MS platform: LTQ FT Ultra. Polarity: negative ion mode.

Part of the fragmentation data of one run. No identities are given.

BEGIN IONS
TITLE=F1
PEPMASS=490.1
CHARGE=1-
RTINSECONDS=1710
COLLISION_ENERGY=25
454.1 100
END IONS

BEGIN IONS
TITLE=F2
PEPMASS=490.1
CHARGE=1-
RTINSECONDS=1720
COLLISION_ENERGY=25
454.1 100
END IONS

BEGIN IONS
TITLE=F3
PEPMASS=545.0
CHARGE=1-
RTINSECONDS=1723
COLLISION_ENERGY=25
480.9 100
END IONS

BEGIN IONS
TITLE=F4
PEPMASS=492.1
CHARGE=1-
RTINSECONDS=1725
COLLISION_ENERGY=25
456.1 100
END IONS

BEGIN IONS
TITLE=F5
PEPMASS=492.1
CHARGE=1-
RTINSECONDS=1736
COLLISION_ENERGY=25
454.0 51
456.0 100
END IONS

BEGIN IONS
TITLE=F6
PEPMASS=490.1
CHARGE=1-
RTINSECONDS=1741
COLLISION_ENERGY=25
454.1 100
END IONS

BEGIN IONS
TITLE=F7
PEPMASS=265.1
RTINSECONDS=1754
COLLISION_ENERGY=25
96.9 100
265.1 82
END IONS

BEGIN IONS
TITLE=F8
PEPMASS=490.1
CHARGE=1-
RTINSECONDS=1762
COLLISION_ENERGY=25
454.1 100
END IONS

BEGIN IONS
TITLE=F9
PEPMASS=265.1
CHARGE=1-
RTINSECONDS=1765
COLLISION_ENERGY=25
96.8 100
265.1 73
END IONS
